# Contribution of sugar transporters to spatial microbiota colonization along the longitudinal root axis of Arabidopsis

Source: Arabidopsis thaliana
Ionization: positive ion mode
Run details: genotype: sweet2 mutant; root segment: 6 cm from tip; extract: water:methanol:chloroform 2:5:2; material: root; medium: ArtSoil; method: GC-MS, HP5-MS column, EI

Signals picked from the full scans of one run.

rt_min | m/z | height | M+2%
8.72 | 144.0 | 2.6e3 | -
8.73 | 145.0 | 1.9e3 | -
8.73 | 71.1 | 1.1e4 | -
8.73 | 129.0 | 1.1e4 | -
8.73 | 101.0 | 9.4e3 | -
8.73 | 85.1 | 9.0e3 | -
8.73 | 116.0 | 6.5e3 | -
8.73 | 99.0 | 3.4e3 | -
8.73 | 142.0 | 2.2e3 | -
8.75 | 143.0 | 1.9e3 | -
8.75 | 171.0 | 8.7e3 | -
8.75 | 181.0 | 5.0e3 | -
8.75 | 155.0 | 4.1e3 | -
8.76 | 162.9 | 1.6e3 | -
8.77 | 228.0 | 1.6e3 | -
8.77 | 83.1 | 2.7e3 | -
8.78 | 211.1 | 5.4e3 | -
8.78 | 198.0 | 4.2e3 | -
8.78 | 280.1 | 1.7e3 | -
8.78 | 68.0 | 2.4e3 | -
8.79 | 112.1 | 1.9e3 | -
8.79 | 183.0 | 1.3e4 | -
8.80 | 429.0 | 1.7e3 | 19
8.80 | 341.0 | 3.1e3 | 24
8.82 | 231.1 | 8.5e3 | 10
8.83 | 180.0 | 1.4e4 | 6
8.83 | 106.0 | 5.4e3 | -
8.83 | 136.0 | 7.9e3 | 6
8.85 | 173.0 | 2.8e3 | -
8.86 | 129.0 | 2.8e3 | -
8.86 | 118.0 | 1.6e3 | -
8.87 | 158.1 | 1.1e4 | 6
8.87 | 117.1 | 7.4e3 | -
8.87 | 219.1 | 4.0e3 | 27
8.87 | 218.1 | 2.5e3 | -
8.87 | 100.0 | 2.9e3 | -
8.89 | 102.0 | 1.0e4 | -
8.89 | 216.0 | 2.0e3 | -
8.89 | 155.0 | 1.9e3 | -
8.90 | 115.0 | 3.8e3 | -
8.90 | 232.1 | 2.3e3 | -
8.91 | 142.1 | 1.0e4 | -
8.92 | 340.9 | 1.7e3 | -
8.93 | 156.1 | 3.5e3 | -
8.93 | 160.0 | 2.1e3 | -
8.94 | 85.1 | 7.4e3 | -
8.94 | 71.1 | 6.2e3 | -
8.94 | 84.1 | 3.1e3 | -
8.94 | 141.1 | 1.6e3 | -
8.94 | 99.0 | 2.4e3 | -
9.00 | 203.0 | 1.6e3 | -
9.00 | 117.0 | 6.9e3 | -
9.00 | 118.0 | 1.7e3 | -
9.00 | 185.0 | 1.7e3 | -
9.01 | 112.0 | 2.9e3 | -
9.01 | 256.0 | 2.2e3 | -
9.02 | 86.0 | 6.0e3 | -
9.02 | 276.1 | 3.7e3 | -
9.02 | 100.0 | 3.7e3 | -
9.02 | 250.0 | 1.9e3 | -
9.03 | 248.1 | 1.3e4 | -
9.03 | 249.1 | 5.7e3 | -
9.03 | 133.0 | 9.1e3 | -
9.03 | 173.0 | 7.8e3 | -
9.03 | 72.1 | 5.1e3 | -
9.03 | 218.1 | 4.6e3 | 10
9.03 | 113.0 | 2.7e3 | -
9.03 | 262.1 | 2.2e3 | -
9.03 | 101.0 | 1.6e3 | -
9.04 | 172.0 | 1.3e4 | -
9.04 | 129.0 | 8.2e3 | -
9.04 | 116.0 | 5.8e3 | -
9.04 | 61.0 | 2.9e3 | -
9.04 | 115.0 | 2.3e3 | -
9.04 | 145.0 | 2.0e3 | -
9.04 | 143.0 | 1.7e3 | -
9.04 | 111.0 | 1.6e3 | -
9.04 | 109.0 | 1.7e3 | -
9.04 | 183.0 | 4.2e3 | -
9.04 | 156.1 | 2.8e3 | -
9.05 | 217.0 | 1.6e3 | -
9.08 | 98.0 | 2.3e3 | -
9.09 | 326.9 | 1.7e3 | -
9.09 | 324.9 | 6.8e3 | -
9.09 | 431.1 | 5.4e3 | 18
9.09 | 325.9 | 2.7e3 | -
9.10 | 101.0 | 2.3e3 | -
9.10 | 240.0 | 1.9e3 | -
9.11 | 116.0 | 5.1e3 | -
9.11 | 144.0 | 1.9e3 | -
9.14 | 70.1 | 3.7e3 | -
9.14 | 99.1 | 3.6e3 | -
9.14 | 85.1 | 1.2e4 | -
9.14 | 113.1 | 5.7e3 | -
9.14 | 84.1 | 3.6e3 | -
9.14 | 155.1 | 3.1e3 | -
9.14 | 83.1 | 2.7e3 | -
9.14 | 203.0 | 2.5e3 | -
9.14 | 169.1 | 1.7e3 | -
9.14 | 185.0 | 1.7e3 | -
9.14 | 112.1 | 1.6e3 | -
9.14 | 254.1 | 4.7e3 | 11
9.14 | 239.0 | 1.8e3 | -
9.16 | 180.0 | 2.2e3 | -
9.22 | 183.0 | 2.5e3 | -
9.24 | 85.1 | 3.9e3 | -
9.24 | 71.1 | 4.6e3 | -
9.26 | 116.0 | 3.8e3 | -
9.26 | 179.0 | 2.5e3 | -
9.26 | 129.0 | 1.8e3 | -
9.27 | 144.0 | 1.7e3 | -
9.27 | 227.0 | 5.6e3 | -
9.27 | 100.0 | 2.6e3 | -
9.28 | 102.0 | 7.2e3 | -
9.28 | 118.0 | 1.7e3 | -
9.28 | 103.0 | 1.2e4 | -
9.28 | 205.1 | 1.0e4 | -
9.28 | 133.0 | 9.3e3 | -
9.28 | 190.1 | 7.7e3 | -
9.28 | 117.0 | 7.3e3 | -
9.28 | 307.1 | 5.3e3 | 14
9.28 | 191.0 | 3.8e3 | -
9.28 | 217.0 | 2.5e3 | -
9.28 | 175.0 | 2.2e3 | -
9.28 | 221.0 | 1.8e3 | -
9.29 | 101.0 | 4.6e3 | -
9.29 | 183.0 | 1.7e3 | -
9.30 | 119.0 | 1.6e3 | -
9.30 | 340.9 | 2.2e3 | -
9.31 | 222.0 | 2.3e3 | -
9.31 | 95.0 | 1.5e3 | -
9.31 | 198.9 | 1.6e3 | -
9.33 | 184.0 | 1.3e4 | 9
9.33 | 285.1 | 5.0e3 | 16
9.33 | 174.1 | 3.1e3 | -
9.33 | 86.0 | 2.8e3 | -
9.33 | 227.0 | 1.7e3 | -
9.35 | 241.1 | 8.9e3 | 11
9.35 | 255.0 | 4.1e3 | -
9.35 | 99.0 | 4.0e3 | -
9.35 | 256.0 | 3.9e3 | -
9.35 | 113.0 | 2.5e3 | -
9.37 | 115.0 | 2.6e3 | -
9.37 | 83.0 | 1.6e3 | -
9.38 | 143.0 | 4.9e3 | -
9.40 | 97.0 | 2.2e3 | -
9.42 | 103.0 | 4.3e3 | -
9.42 | 190.9 | 1.6e3 | -
9.42 | 205.0 | 1.5e3 | -
9.44 | 91.0 | 2.1e3 | -
9.45 | 221.1 | 1.0e4 | 14
9.45 | 355.0 | 4.2e3 | -
9.46 | 281.0 | 5.0e3 | 22
9.46 | 267.0 | 3.8e3 | -
9.46 | 443.2 | 3.4e3 | -
9.46 | 356.0 | 1.9e3 | -
9.46 | 217.0 | 2.4e3 | -
9.46 | 444.1 | 1.7e3 | -
9.51 | 132.0 | 1.2e4 | -
9.51 | 171.1 | 2.9e3 | -
9.51 | 187.1 | 2.8e3 | -
9.51 | 119.0 | 2.5e3 | -
9.51 | 105.0 | 2.2e3 | -
9.51 | 143.0 | 2.2e3 | -
9.51 | 61.0 | 1.9e3 | -
9.51 | 101.0 | 1.8e3 | -
9.51 | 82.1 | 1.3e4 | -
9.51 | 67.0 | 8.2e3 | -
9.51 | 81.1 | 7.9e3 | -
9.51 | 86.1 | 5.0e3 | -
9.52 | 157.1 | 7.7e3 | 20
9.52 | 68.1 | 4.0e3 | -
9.52 | 153.1 | 2.6e3 | -
9.52 | 141.0 | 2.1e3 | -
9.52 | 185.1 | 1.8e3 | -
9.52 | 93.0 | 1.5e3 | -
9.55 | 241.1 | 1.3e4 | 8
9.55 | 256.1 | 4.1e3 | 9
9.60 | 91.0 | 5.6e3 | -
9.60 | 65.0 | 2.4e3 | -
9.60 | 119.0 | 1.4e4 | -
9.60 | 72.1 | 5.0e3 | -
9.60 | 208.0 | 4.8e3 | -
9.60 | 89.0 | 2.0e3 | -
9.60 | 133.0 | 1.4e4 | -
9.60 | 116.0 | 1.3e4 | -
9.60 | 117.0 | 9.3e3 | -
9.60 | 207.0 | 8.9e3 | -
9.60 | 114.0 | 7.8e3 | -
9.60 | 103.0 | 6.4e3 | -
9.60 | 190.0 | 5.7e3 | -
9.60 | 115.0 | 4.6e3 | -
9.60 | 217.1 | 3.9e3 | -
9.60 | 174.0 | 3.7e3 | -
9.60 | 191.0 | 3.4e3 | -
9.60 | 70.0 | 2.4e3 | -
9.60 | 175.1 | 2.3e3 | -
9.60 | 118.0 | 2.3e3 | -
9.60 | 144.0 | 2.2e3 | -
9.60 | 135.0 | 2.2e3 | -
9.60 | 86.0 | 2.1e3 | -
9.60 | 209.0 | 1.8e3 | -
9.60 | 158.0 | 1.8e3 | -
9.61 | 189.1 | 1.3e4 | -
9.61 | 216.1 | 1.1e4 | -
9.61 | 132.0 | 7.9e3 | -
9.61 | 146.1 | 3.1e3 | -
9.61 | 163.0 | 2.9e3 | -
9.61 | 85.1 | 2.9e3 | -
9.61 | 172.1 | 2.7e3 | -
9.61 | 87.0 | 1.9e3 | -
9.61 | 113.0 | 1.7e3 | -
9.61 | 173.1 | 2.0e3 | -
9.61 | 99.1 | 1.7e3 | -
9.61 | 129.0 | 1.7e3 | -
9.64 | 84.0 | 1.8e3 | -
9.65 | 230.1 | 2.3e3 | -
9.65 | 221.1 | 2.6e3 | -
9.65 | 281.0 | 1.6e3 | -
9.66 | 255.0 | 1.6e3 | -
9.67 | 129.0 | 3.1e3 | -
9.72 | 141.1 | 1.1e4 | 9
9.76 | 101.0 | 1.6e3 | -
9.76 | 116.0 | 1.5e3 | -
9.76 | 247.1 | 2.2e3 | 21
9.81 | 240.0 | 4.1e3 | 13
9.81 | 221.0 | 3.8e3 | -
9.81 | 281.0 | 1.7e3 | -
9.82 | 306.1 | 4.9e3 | 17
9.82 | 233.1 | 2.3e3 | -
9.82 | 116.0 | 1.9e3 | -
9.82 | 118.0 | 1.7e3 | -
9.82 | 117.0 | 1.0e4 | -
9.82 | 143.0 | 3.0e3 | -
9.82 | 203.1 | 1.9e3 | -
9.83 | 234.0 | 2.7e3 | 14
9.83 | 145.1 | 9.9e3 | -
9.83 | 111.0 | 4.4e3 | -
9.83 | 219.1 | 1.9e3 | -
9.83 | 303.1 | 1.7e3 | -
9.84 | 95.0 | 1.6e3 | -
9.89 | 171.0 | 3.4e3 | -
9.90 | 129.1 | 1.3e4 | -
9.90 | 100.1 | 1.3e4 | -
9.90 | 293.1 | 1.1e4 | 7
9.90 | 131.0 | 1.1e4 | -
9.90 | 130.0 | 9.4e3 | -
9.90 | 202.1 | 9.0e3 | -
9.90 | 320.1 | 8.5e3 | 15
9.90 | 133.0 | 8.2e3 | -
9.90 | 132.0 | 5.8e3 | -
9.90 | 102.0 | 4.4e3 | -
9.90 | 204.0 | 4.4e3 | -
9.90 | 103.0 | 3.6e3 | -
9.90 | 191.0 | 3.3e3 | -
9.90 | 172.0 | 2.3e3 | -
9.90 | 159.0 | 2.2e3 | -
9.90 | 186.0 | 2.1e3 | -
9.90 | 174.0 | 1.9e3 | -
9.90 | 158.0 | 1.7e3 | -
9.90 | 203.1 | 9.5e3 | -
9.90 | 114.1 | 4.1e3 | -
9.90 | 230.1 | 3.8e3 | -
9.90 | 115.0 | 2.6e3 | -
9.90 | 217.1 | 2.0e3 | -
9.90 | 205.0 | 1.7e3 | -
9.91 | 126.1 | 7.5e3 | -
9.91 | 111.1 | 2.6e3 | -
9.91 | 116.0 | 2.3e3 | -
9.91 | 168.0 | 2.0e3 | -
9.91 | 70.1 | 1.4e4 | -
9.91 | 127.1 | 1.3e4 | -
9.91 | 198.2 | 1.1e4 | -
9.91 | 84.1 | 1.0e4 | -
9.91 | 113.1 | 1.0e4 | -
9.91 | 98.1 | 9.6e3 | -
9.91 | 83.1 | 8.5e3 | -
9.91 | 112.1 | 8.2e3 | -
9.91 | 141.1 | 6.5e3 | -
9.91 | 140.1 | 4.6e3 | -
9.91 | 154.1 | 4.5e3 | -
9.91 | 155.1 | 4.4e3 | -
9.91 | 89.0 | 3.7e3 | -
9.91 | 169.1 | 2.9e3 | -
9.91 | 82.0 | 2.4e3 | -
9.91 | 67.0 | 2.1e3 | -
9.91 | 97.1 | 6.6e3 | -
9.91 | 228.1 | 6.3e3 | -
9.91 | 157.0 | 3.5e3 | -
9.91 | 173.0 | 2.1e3 | -
9.91 | 96.0 | 2.0e3 | -
9.91 | 68.0 | 1.6e3 | -
9.94 | 142.1 | 2.9e3 | -
9.95 | 174.1 | 4.3e3 | -
9.96 | 228.0 | 1.8e3 | -
9.97 | 257.1 | 2.0e3 | -
9.98 | 153.0 | 2.2e3 | -
9.99 | 337.1 | 4.5e3 | -
9.99 | 156.0 | 3.0e3 | -
9.99 | 181.1 | 2.7e3 | -
9.99 | 114.0 | 1.8e3 | -
9.99 | 283.1 | 6.0e3 | 13
9.99 | 238.0 | 1.9e3 | -
9.99 | 261.0 | 2.9e3 | -
9.99 | 158.0 | 2.8e3 | -
9.99 | 281.0 | 1.1e4 | -
9.99 | 355.0 | 5.7e3 | -
9.99 | 191.0 | 3.4e3 | -
9.99 | 443.1 | 2.9e3 | 26
9.99 | 356.0 | 2.4e3 | -
10.00 | 267.0 | 5.5e3 | 20
10.00 | 239.1 | 6.5e3 | 13
10.00 | 112.0 | 1.6e3 | -
10.01 | 254.1 | 5.4e3 | 12
10.01 | 146.1 | 3.8e3 | -
10.01 | 83.0 | 1.9e3 | -
10.03 | 72.1 | 9.7e3 | -
10.03 | 303.1 | 2.1e3 | -
10.04 | 145.1 | 1.3e4 | -
10.04 | 114.1 | 7.6e3 | -
10.04 | 111.1 | 5.9e3 | -
10.04 | 143.1 | 5.6e3 | -
10.04 | 128.0 | 5.4e3 | -
10.04 | 103.0 | 4.2e3 | -
10.04 | 95.0 | 2.2e3 | -
10.04 | 219.1 | 2.2e3 | -
10.04 | 113.0 | 1.7e3 | -
10.04 | 169.1 | 1.5e3 | -
10.05 | 100.0 | 2.3e3 | -
10.05 | 243.1 | 2.2e3 | -
10.05 | 174.1 | 1.8e3 | -
10.05 | 213.0 | 2.1e3 | -
10.06 | 181.0 | 2.3e3 | -
10.06 | 139.0 | 2.2e3 | -
10.06 | 283.1 | 1.7e3 | 19
10.06 | 224.0 | 1.7e3 | -
10.06 | 337.1 | 1.8e3 | -
10.06 | 156.0 | 1.7e3 | -
10.07 | 220.1 | 1.2e4 | 10
10.07 | 102.0 | 2.6e3 | -
10.07 | 154.0 | 2.1e3 | -
10.07 | 130.0 | 6.9e3 | -
10.07 | 275.1 | 2.1e3 | -
10.08 | 129.0 | 6.2e3 | -
10.08 | 143.1 | 5.1e3 | -
10.08 | 141.0 | 4.4e3 | -
10.08 | 159.1 | 4.0e3 | -
10.08 | 97.0 | 2.4e3 | -
10.08 | 125.1 | 1.6e3 | -
10.09 | 217.0 | 1.6e3 | -
10.14 | 71.1 | 3.6e3 | -
10.14 | 143.1 | 3.0e3 | -
10.14 | 141.0 | 1.9e3 | -
10.14 | 88.0 | 1.6e3 | -
10.14 | 97.1 | 2.3e3 | -
10.14 | 129.0 | 1.7e3 | -
10.14 | 113.0 | 1.6e3 | -
10.15 | 103.0 | 5.2e3 | -
10.15 | 219.1 | 2.9e3 | -
10.15 | 229.0 | 2.9e3 | -
10.17 | 72.0 | 4.0e3 | -
10.17 | 114.1 | 6.0e3 | -
10.17 | 128.0 | 1.6e3 | -
10.20 | 373.1 | 8.0e3 | 18
10.21 | 140.0 | 1.7e3 | -
10.21 | 129.1 | 2.5e3 | -
10.22 | 234.0 | 2.4e3 | -
10.22 | 202.0 | 1.8e3 | -
10.22 | 185.1 | 1.7e3 | -
10.22 | 130.0 | 1.2e4 | -
10.22 | 117.0 | 8.5e3 | -
10.22 | 116.1 | 7.0e3 | -
10.22 | 245.0 | 3.8e3 | -
10.22 | 146.1 | 2.2e3 | -
10.22 | 144.0 | 1.7e3 | -
10.22 | 118.0 | 1.6e3 | -
10.22 | 100.0 | 2.0e3 | -
10.24 | 102.0 | 5.0e3 | -
10.24 | 125.0 | 2.5e3 | -
10.24 | 214.0 | 1.8e3 | -
10.25 | 218.0 | 2.3e3 | -
10.26 | 258.1 | 2.2e3 | -
10.26 | 243.0 | 1.6e3 | -
10.27 | 228.0 | 3.8e3 | -
10.29 | 174.0 | 2.0e3 | -
10.29 | 248.1 | 1.8e3 | -
10.33 | 129.1 | 2.4e3 | -
10.33 | 185.1 | 2.0e3 | -
10.37 | 350.1 | 1.7e3 | -
10.37 | 142.1 | 2.6e3 | -
10.38 | 132.0 | 1.8e3 | -
10.39 | 129.1 | 2.7e3 | -
10.39 | 185.0 | 1.5e3 | -
10.40 | 70.0 | 2.0e3 | -
10.40 | 201.0 | 1.9e3 | -
10.40 | 205.1 | 1.9e3 | -
10.44 | 257.1 | 5.7e3 | -
10.45 | 142.0 | 3.7e3 | -
10.46 | 258.0 | 1.8e3 | -
10.48 | 191.0 | 1.7e3 | -
